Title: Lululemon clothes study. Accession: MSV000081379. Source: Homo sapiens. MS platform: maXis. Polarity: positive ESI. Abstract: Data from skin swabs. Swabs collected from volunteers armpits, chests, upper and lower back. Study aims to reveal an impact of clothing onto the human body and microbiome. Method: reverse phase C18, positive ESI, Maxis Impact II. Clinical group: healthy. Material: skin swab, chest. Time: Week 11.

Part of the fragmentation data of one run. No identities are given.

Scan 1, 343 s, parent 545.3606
133.101 20
186.109 17
189.164 21
211.131 17
213.159 17
217.117 19
221.096 17
237.222 16
255.238 24
259.134 18
266.215 16
272.220 23
279.188 17
282.138 16
307.155 17
339.150 16
357.227 17
359.187 17
379.259 20
445.265 17
471.272 16
476.236 16
477.305 16
494.315 18
513.360 16
543.302 21
543.328 28
545.359 100

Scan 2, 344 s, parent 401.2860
107.091 14
109.104 21
129.071 15
131.104 18
132.061 18
147.111 21
151.073 14
173.097 15
179.107 17
219.140 14
220.147 22
220.179 17
230.118 14
256.235 20
275.127 14
279.035 19
285.092 15
300.207 18
306.272 18
310.171 14
311.210 17
329.110 18
338.391 14
351.215 15
353.188 16
367.382 17
399.320 14
401.285 100

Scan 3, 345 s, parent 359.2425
97.064 19
124.119 17
126.102 21
135.070 18
141.050 17
151.048 17
167.051 24
171.091 25
171.134 22
173.129 20
189.145 31
190.132 24
199.029 21
217.142 100
218.146 62
218.201 21
225.157 21
252.133 19
258.132 19
283.212 19
289.179 18
305.203 23
313.205 22
323.258 17
335.098 17
340.263 21
343.277 28
359.247 25

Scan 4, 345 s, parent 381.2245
117.093 14
125.064 13
125.095 13
127.103 12
140.072 11
143.098 14
205.164 18
225.111 17
233.157 14
234.147 13
240.145 11
259.012 11
261.064 14
264.193 11
264.244 12
277.252 13
283.206 11
319.260 11
323.258 12
344.270 13
345.324 15
348.191 12
364.259 12
365.201 13
365.270 13
366.332 12
379.263 12
381.229 100

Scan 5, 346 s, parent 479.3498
89.062 10
108.093 10
121.065 10
123.076 11
131.095 11
139.112 9
171.120 13
195.135 10
233.109 10
234.162 10
253.190 9
255.088 10
271.120 10
275.203 12
280.121 12
296.294 100
297.298 52
301.170 10
320.229 12
369.237 20
382.041 9
390.271 9
400.782 12
423.284 11
459.322 10
477.257 9
477.292 16
479.349 76

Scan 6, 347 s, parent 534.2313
104.977 10
105.072 10
106.038 8
113.064 8
121.105 10
137.095 10
149.059 100
149.101 12
155.106 10
193.085 37
207.131 8
261.115 8
284.013 9
307.118 60
307.276 8
308.126 9
319.231 8
319.260 8
333.201 10
345.168 11
349.190 8
351.142 14
352.149 14
497.350 12
517.200 16
531.359 9
532.377 9
534.229 15

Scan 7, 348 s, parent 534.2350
105.034 30
107.043 23
149.060 58
150.064 20
155.105 24
179.101 20
182.055 22
189.016 20
193.084 38
197.120 20
201.149 19
207.137 20
215.149 22
217.190 25
227.134 24
244.102 25
276.165 19
292.193 19
307.121 100
308.120 20
331.208 19
352.159 24
365.227 20
421.270 22
449.282 20
517.204 20
519.353 19
531.329 36

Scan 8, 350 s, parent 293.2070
121.098 14
123.079 19
125.097 13
133.065 21
151.109 20
153.091 22
157.101 18
161.133 17
165.091 18
175.113 13
177.129 18
189.161 15
192.020 18
231.085 12
247.198 8
249.200 13
257.195 15
275.200 19
276.168 25
276.228 9
277.215 9
291.136 15
291.199 18
293.211 100

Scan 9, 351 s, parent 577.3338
89.059 32
122.104 33
125.055 36
127.117 38
138.104 34
148.055 33
163.076 34
163.106 38
165.175 31
176.097 33
179.139 34
189.115 32
228.134 33
259.205 36
276.133 33
278.217 32
302.288 44
313.279 37
331.234 40
357.276 31
374.188 32
415.231 31
439.285 36
455.251 34
533.290 33
568.919 36
575.373 34
577.335 100

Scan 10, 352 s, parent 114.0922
97.099 18
114.093 100

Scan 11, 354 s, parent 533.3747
105.034 20
113.092 25
121.107 21
136.080 21
137.132 23
165.092 20
165.122 20
169.086 23
189.098 19
211.106 19
213.125 20
237.189 19
244.140 19
277.129 21
279.235 22
283.199 21
307.137 20
347.222 30
351.185 22
353.200 19
355.242 27
411.238 20
447.239 19
454.377 28
500.349 19
531.319 22
531.359 49
533.374 100

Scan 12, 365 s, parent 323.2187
91.052 9
97.101 7
105.036 11
109.106 16
125.131 18
130.053 12
147.119 11
149.135 6
155.146 9
193.118 8
215.173 6
216.800 9
233.054 7
261.165 8
277.202 9
278.238 10
280.194 10
305.204 14
305.280 6
307.221 8
307.267 6
321.241 9
323.222 100

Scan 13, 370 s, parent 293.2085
124.124 11
153.111 17
165.086 13
193.123 20
217.193 10
220.218 12
229.194 15
232.219 12
233.088 16
235.169 10
259.202 13
271.096 14
275.157 12
275.200 11
276.212 8
277.182 12
277.214 17
291.228 7
293.210 100

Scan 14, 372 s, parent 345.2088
105.069 27
109.104 50
163.077 33
171.002 20
172.985 29
180.198 36
185.026 26
196.961 25
211.137 27
227.127 21
229.091 17
229.158 20
233.167 21
241.220 18
242.233 25
269.200 23
309.144 18
310.283 22
311.283 22
318.180 22
327.193 57
327.304 28
328.236 18
328.298 19
329.226 22
333.387 23
343.672 27
345.212 100

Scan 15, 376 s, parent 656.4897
89.060 55
121.065 50
133.088 71
141.092 28
157.123 33
165.093 58
173.152 33
177.113 44
210.121 29
215.161 31
219.116 30
235.135 32
247.205 100
291.231 82
297.161 31
451.223 47
452.328 29
495.257 29
496.250 28
640.360 34
641.452 27
647.926 30
648.409 28
648.935 31
650.394 29
653.408 59
654.407 31
656.486 87

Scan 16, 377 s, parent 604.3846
80.056 47
86.101 39
87.046 41
89.074 52
131.067 40
133.091 48
152.129 39
175.094 61
177.113 100
189.092 51
215.132 38
229.104 40
247.204 68
258.132 45
291.232 46
292.156 38
308.734 40
335.258 67
341.203 38
359.217 45
401.161 40
407.197 40
451.239 52
463.244 63
491.267 46
527.296 46
543.298 41
602.842 41

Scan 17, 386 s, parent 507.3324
89.058 11
95.085 10
99.046 15
99.080 12
117.069 12
123.077 12
133.065 12
133.086 13
134.092 10
139.070 10
149.126 11
177.114 10
177.177 10
178.133 11
193.157 12
207.051 11
217.173 11
227.188 10
228.134 12
235.138 10
246.020 11
260.158 10
271.273 10
319.233 10
406.757 11
473.368 17
505.333 11
507.329 100

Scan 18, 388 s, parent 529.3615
89.060 65
134.090 59
144.101 86
147.117 59
171.104 71
179.103 69
188.100 69
191.117 82
193.159 67
202.053 61
210.117 71
215.179 63
241.218 65
243.170 100
279.715 63
297.241 59
317.229 61
352.179 67
407.215 59
431.275 74
437.330 76
445.342 69
487.225 63
508.384 61
526.296 61
526.430 73
527.345 73
527.430 63

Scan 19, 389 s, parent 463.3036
85.100 23
89.059 27
97.101 18
111.114 13
133.089 22
135.102 15
155.106 15
173.126 18
175.118 16
221.189 14
239.171 15
265.158 14
317.006 16
327.181 21
337.220 17
354.237 24
361.217 15
362.729 18
409.678 18
424.343 17
427.299 15
442.267 16
443.180 17
443.339 17
455.158 13
458.307 16
459.284 16
463.306 100

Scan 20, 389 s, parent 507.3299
88.999 18
107.085 22
121.101 24
131.072 21
131.981 22
133.088 41
147.124 21
169.195 20
172.127 18
176.886 25
177.090 19
177.117 20
195.107 22
257.266 20
271.256 19
276.152 26
281.172 19
289.150 24
299.249 24
309.242 23
338.747 23
360.252 35
364.186 24
375.222 24
393.200 20
487.339 24
496.296 22
507.330 100

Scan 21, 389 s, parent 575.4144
118.100 9
133.069 8
139.075 7
163.076 12
175.105 7
175.147 7
177.093 7
183.060 8
189.110 8
190.132 7
191.175 8
210.120 7
228.191 7
241.215 8
246.145 8
261.219 6
269.132 7
301.116 6
317.204 7
328.219 7
337.246 8
385.260 7
425.751 7
524.334 7
537.383 7
573.345 7
573.399 16
575.412 100

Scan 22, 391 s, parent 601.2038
85.108 9
95.083 11
128.148 9
177.114 18
221.140 9
233.079 37
247.127 10
257.112 9
265.161 10
283.171 9
285.183 9
285.229 9
300.204 9
317.175 10
336.175 9
336.262 12
371.278 9
381.091 10
415.256 14
451.181 10
479.162 13
506.413 11
549.382 10
549.415 9
564.402 11
581.322 13
599.314 11
601.204 100

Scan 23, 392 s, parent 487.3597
89.063 5
99.082 4
133.081 4
134.085 4
170.870 5
177.115 3
179.088 3
184.042 4
195.132 5
201.097 4
219.135 5
229.157 4
247.208 3
249.182 4
256.197 3
308.203 4
333.191 4
347.188 3
373.218 4
375.198 3
466.357 4
467.381 6
468.306 4
468.747 4
484.297 4
485.187 3
485.350 25
487.362 100

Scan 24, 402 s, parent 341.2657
89.061 10
91.052 9
118.087 5
127.148 5
135.116 7
153.128 6
159.017 9
163.076 5
167.090 4
175.150 7
177.114 11
185.010 9
187.988 5
201.151 8
210.996 10
217.053 5
219.008 6
239.104 6
296.688 11
303.161 5
323.262 7
325.278 5
339.258 7
341.267 100

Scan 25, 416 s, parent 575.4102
123.043 4
163.147 3
165.087 4
167.103 3
177.114 4
177.132 4
213.124 5
249.116 3
251.239 5
253.250 7
261.062 5
271.253 3
279.122 4
290.226 4
293.080 3
319.264 4
329.277 4
332.185 5
384.080 3
385.248 4
410.308 4
433.229 5
439.932 4
442.136 4
558.372 3
568.274 3
572.464 9
575.412 100

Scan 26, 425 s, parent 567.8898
83.082 43
89.068 42
97.101 42
133.086 82
177.114 72
183.084 51
194.096 57
195.104 48
217.079 45
243.114 43
256.142 43
259.096 45
267.184 43
329.299 46
330.292 51
355.172 43
371.232 42
372.224 42
378.216 48
406.439 49
409.246 43
419.217 42
421.229 42
480.386 45
559.388 62
559.882 49
565.376 100
567.882 72

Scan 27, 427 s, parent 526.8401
87.043 17
89.060 17
95.052 16
95.087 14
107.087 14
109.101 15
131.072 16
133.085 25
133.116 20
177.112 19
209.186 19
211.131 21
239.159 14
257.182 14
281.165 13
282.144 14
313.212 23
328.202 18
355.239 14
373.295 17
417.233 23
447.261 19
490.310 17
507.502 14
515.845 16
516.351 14
524.361 15
526.846 100

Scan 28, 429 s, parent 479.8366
89.060 100
97.105 51
99.117 84
102.065 39
133.087 94
141.164 41
175.100 51
177.115 74
194.996 39
197.113 41
252.165 51
254.143 47
276.143 44
329.303 46
333.182 41
351.204 40
351.298 41
370.734 53
373.176 46
374.216 46
382.229 41
391.339 43
450.306 50
460.284 44
469.352 54
471.317 53
471.822 59
477.315 49

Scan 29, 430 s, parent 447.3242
87.044 27
89.062 17
91.066 23
133.087 100
146.097 19
164.986 21
177.113 55
189.167 19
197.229 24
198.235 20
200.127 25
221.138 28
265.165 17
267.075 28
285.288 21
289.017 21
289.169 45
309.190 36
333.206 18
339.121 19
340.200 19
351.199 23
351.697 20
369.296 54
370.316 23
377.219 20
444.271 18
445.292 24

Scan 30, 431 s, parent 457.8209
89.062 58
109.091 65
121.066 62
133.089 52
143.093 63
161.128 60
177.116 60
185.129 56
191.106 63
199.137 87
203.042 58
205.198 50
206.081 58
239.150 54
254.138 60
269.174 58
283.216 50
327.115 52
337.227 52
337.260 62
351.200 100
377.215 58
405.364 54
425.349 60
427.050 75
439.371 81
449.309 63
450.280 69

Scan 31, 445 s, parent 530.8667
89.059 97
101.058 43
133.081 35
134.088 42
135.105 35
144.084 57
166.092 67
167.180 34
175.137 35
177.111 45
207.137 37
231.185 35
233.060 35
233.115 42
261.180 38
298.168 39
299.297 43
318.709 36
329.247 37
371.228 39
381.298 36
414.752 53
453.404 35
519.325 39
519.879 43
522.352 35
529.366 100
530.866 85

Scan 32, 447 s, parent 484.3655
89.061 77
107.071 40
111.072 32
111.119 55
127.146 31
133.086 76
141.161 31
177.112 75
186.116 30
199.089 31
211.239 47
215.163 30
254.132 33
265.148 31
299.295 69
309.190 47
333.194 50
336.266 31
346.766 33
359.266 35
362.220 61
371.233 63
373.216 36
377.211 38
473.291 42
478.327 100
480.234 33
481.255 37

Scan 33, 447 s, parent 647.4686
89.060 15
111.080 21
117.089 14
190.091 14
191.028 17
221.082 12
237.085 16
265.180 12
267.204 14
268.159 17
293.172 16
297.141 12
331.148 20
378.236 18
409.299 14
417.259 14
452.336 14
470.326 12
514.281 12
521.278 12
527.388 13
549.107 13
567.391 13
643.583 18
644.434 14
644.503 13
645.471 17
647.468 100

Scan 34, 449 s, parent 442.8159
89.061 46
97.103 43
144.074 29
151.091 30
166.095 27
177.114 35
187.148 25
211.248 25
221.111 34
229.137 29
245.137 28
258.186 31
265.163 27
277.093 35
289.165 37
293.233 27
318.196 65
329.195 33
330.184 52
359.251 25
361.295 25
361.332 45
362.340 29
427.202 35
434.296 100
435.314 28
437.233 31
438.234 27

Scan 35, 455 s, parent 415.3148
87.046 20
99.079 23
101.096 25
115.110 61
116.076 31
117.090 100
135.099 28
157.124 21
173.108 24
173.154 77
174.158 17
175.132 92
176.134 37
183.030 18
184.074 20
233.176 53
234.179 30
249.078 18
291.213 45
307.253 22
367.241 24
377.269 29
383.113 19
390.217 20
404.211 26
413.241 18
413.337 22
415.321 31

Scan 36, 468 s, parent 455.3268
81.029 16
101.094 27
115.112 88
116.115 20
117.092 75
118.094 18
135.099 14
159.136 10
173.154 100
175.133 88
176.136 13
177.105 12
177.149 12
231.195 21
233.174 60
234.181 16
249.203 14
269.720 10
289.236 23
291.217 19
307.250 18
308.220 10
309.239 10
349.255 12
367.265 14
369.265 10
371.242 15
407.308 10

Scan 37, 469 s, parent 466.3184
115.113 22
116.112 4
117.088 6
173.154 5
175.130 3
176.171 3
189.123 3
212.136 3
213.109 3
214.157 4
219.202 4
231.198 7
233.178 3
280.154 3
289.250 4
329.225 3
334.176 3
387.261 5
394.298 3
431.261 3
466.317 100

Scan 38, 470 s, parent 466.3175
81.030 9
97.101 8
99.080 9
115.115 12
117.092 9
133.084 8
163.903 8
173.155 27
175.131 7
180.110 11
189.041 9
211.146 8
243.182 8
265.024 9
270.863 10
272.701 13
289.243 10
301.219 7
313.208 8
391.318 7
397.254 8
413.220 9
424.268 12
425.849 8
445.311 8
455.837 8
459.275 10
466.320 100

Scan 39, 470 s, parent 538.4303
87.045 60
89.060 71
115.076 54
133.084 56
157.126 52
173.152 46
175.133 58
184.980 69
200.059 52
221.138 42
222.143 54
232.091 48
234.827 73
250.031 58
261.109 52
264.156 50
283.155 48
285.257 42
305.144 44
325.187 100
331.238 42
337.095 67
338.112 44
424.219 52
489.326 62
490.323 62
519.356 52
521.403 94

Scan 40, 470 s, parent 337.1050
171.117 25
212.079 17
278.121 4
335.193 21
335.259 11
337.104 100

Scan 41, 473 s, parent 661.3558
109.101 5
117.090 8
118.099 5
133.090 5
173.115 5
175.127 8
177.111 7
222.146 6
229.112 5
233.169 10
239.091 6
273.191 5
347.210 5
389.243 6
447.279 5
541.407 9
548.187 5
564.377 5
582.407 6
605.209 5
641.507 6
643.380 6
644.931 6
658.429 6
658.538 5
659.134 6
659.623 8
661.356 100

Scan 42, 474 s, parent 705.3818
168.046 4
228.125 5
232.875 5
241.938 4
277.225 5
279.122 4
307.153 6
316.289 4
353.154 4
357.080 6
391.101 5
409.267 5
413.346 5
449.321 4
507.300 5
515.365 5
542.606 5
563.361 4
583.393 5
585.432 16
586.427 7
604.407 5
668.437 5
693.458 5
701.510 5
702.376 6
702.414 5
705.383 100

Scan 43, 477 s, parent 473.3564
77.052 6
99.081 9
101.096 14
115.075 17
115.112 67
116.117 12
117.092 100
117.116 10
118.095 19
135.103 6
173.129 14
173.153 28
174.154 7
175.103 10
175.132 66
176.136 15
193.146 10
231.160 6
233.177 34
233.240 9
251.043 6
268.218 6
291.219 19
307.119 6
407.303 6
439.941 6
458.772 6
466.366 7

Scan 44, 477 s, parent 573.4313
143.952 12
177.079 21
207.003 14
221.135 11
258.167 17
282.048 12
326.202 8
328.154 14
339.267 11
367.283 8
367.802 13
453.252 9
471.334 10
493.345 9
500.243 10
512.287 11
512.792 8
534.308 7
536.917 14
537.009 14
539.166 11
543.401 12
544.084 11
552.838 11
555.280 15
569.961 9
571.407 9
573.433 100

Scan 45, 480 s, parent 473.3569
77.060 6
97.103 6
99.081 6
101.096 11
115.053 5
115.073 10
115.113 37
116.115 13
117.092 100
117.961 5
118.094 9
135.090 5
135.098 7
159.140 5
173.153 38
175.133 55
175.197 5
176.137 10
177.132 6
231.196 9
233.175 47
234.179 21
291.218 13
295.163 5
349.263 10
407.302 9
425.303 9
456.378 6

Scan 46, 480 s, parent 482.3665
81.031 20
99.080 6
101.095 5
115.077 9
115.112 84
116.117 11
117.092 100
118.094 5
135.105 5
157.122 8
173.153 87
174.157 10
175.133 64
185.135 8
191.166 7
231.197 19
233.174 34
234.177 8
243.173 6
249.207 8
289.241 8
291.217 19
292.217 7
347.277 5
349.257 5
367.272 5
407.300 6
425.313 5

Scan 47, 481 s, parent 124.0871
93.956 12
124.087 100

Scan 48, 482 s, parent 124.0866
106.794 23
124.087 100

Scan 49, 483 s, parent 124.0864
93.132 19
124.087 100

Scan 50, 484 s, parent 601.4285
229.110 14
237.100 10
242.053 8
247.177 14
249.025 8
250.141 13
265.089 8
316.165 8
327.159 8
371.236 12
427.297 12
437.950 5
460.309 8
463.274 8
515.650 9
521.423 6
536.556 8
536.695 6
541.355 6
576.999 9
580.458 6
583.480 6
597.465 5
598.186 5
598.371 10
598.476 11
599.471 11
601.429 100

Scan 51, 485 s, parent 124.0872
93.958 13
124.088 100
